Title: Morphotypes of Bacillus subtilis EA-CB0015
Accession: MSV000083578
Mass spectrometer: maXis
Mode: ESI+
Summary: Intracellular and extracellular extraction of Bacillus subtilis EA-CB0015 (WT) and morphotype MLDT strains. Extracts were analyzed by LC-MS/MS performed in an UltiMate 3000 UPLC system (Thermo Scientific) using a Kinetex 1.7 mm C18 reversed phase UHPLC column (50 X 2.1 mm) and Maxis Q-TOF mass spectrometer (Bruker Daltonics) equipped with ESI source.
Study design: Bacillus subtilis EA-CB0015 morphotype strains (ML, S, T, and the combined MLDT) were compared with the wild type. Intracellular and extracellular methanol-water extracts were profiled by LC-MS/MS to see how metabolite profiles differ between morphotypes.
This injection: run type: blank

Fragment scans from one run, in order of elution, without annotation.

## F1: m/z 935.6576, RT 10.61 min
M/Z,abundance [%]
99.084,4
181.029,3
184.953,3
195.070,3
283.265,6
300.067,3
305.248,6
307.258,7
310.278,5
311.294,7
313.943,3
369.134,4
405.241,3
520.248,3
611.561,4
613.555,3
867.640,3
935.659,100

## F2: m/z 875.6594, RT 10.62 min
M/Z,abundance [%]
307.264,1
309.277,1
310.282,1
875.659,100

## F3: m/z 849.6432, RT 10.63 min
M/Z,abundance [%]
123.046,1
251.091,1
283.264,2
284.264,1
307.266,3
308.267,1
309.279,2
611.544,1
612.556,1
849.643,100

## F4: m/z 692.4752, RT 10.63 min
M/Z,abundance [%]
97.098,6
105.069,6
135.117,7
226.952,7
253.110,8
309.277,100
310.283,28
311.264,8
311.287,10
365.189,6
365.216,8
395.237,7
471.238,8
495.468,7
528.956,7
573.375,8
611.544,9
692.480,36

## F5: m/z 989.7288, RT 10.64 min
M/Z,abundance [%]
143.111,1
305.247,9
306.246,4
307.267,3
309.273,3
310.266,2
337.308,8
338.274,1
338.317,5
339.307,1
353.235,2
875.681,2
919.700,4
920.675,3
986.725,1
986.776,3
987.753,11
989.726,100

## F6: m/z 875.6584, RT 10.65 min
M/Z,abundance [%]
307.263,1
308.265,1
309.277,1
310.280,1
875.658,100

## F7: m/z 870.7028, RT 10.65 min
M/Z,abundance [%]
95.088,1
109.102,2
307.262,84
308.266,17
309.278,100
310.281,20
311.286,3
351.290,1
353.298,1
395.315,1
870.702,7

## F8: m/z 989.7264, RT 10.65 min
M/Z,abundance [%]
105.072,1
305.247,9
306.254,2
307.261,1
308.269,2
309.282,3
311.288,1
337.308,8
338.315,5
339.303,2
353.138,1
612.567,1
919.655,2
920.707,1
986.730,1
986.765,1
987.740,8
989.728,100

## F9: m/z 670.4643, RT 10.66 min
M/Z,abundance [%]
95.089,3
111.077,4
163.079,5
237.111,4
283.258,6
309.278,85
310.280,18
311.281,5
336.315,4
349.187,6
393.211,7
609.301,3
611.546,26
612.558,13
613.548,4
667.545,4
668.571,5
670.464,100

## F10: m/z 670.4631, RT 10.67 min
M/Z,abundance [%]
109.106,7
123.045,3
149.000,3
158.973,4
226.949,5
251.094,3
282.270,5
283.267,5
309.278,100
310.277,16
311.219,4
337.089,3
353.308,4
437.237,3
611.547,14
612.551,5
667.549,6
670.465,87

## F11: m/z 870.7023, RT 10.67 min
M/Z,abundance [%]
109.102,2
137.134,1
289.253,1
291.265,2
307.263,77
308.267,16
309.278,100
310.280,19
311.283,2
353.304,1
354.306,1
870.698,3

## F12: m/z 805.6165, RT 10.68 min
M/Z,abundance [%]
132.985,1
195.006,1
219.020,1
284.271,1
307.258,1
309.282,1
559.522,1
805.618,100
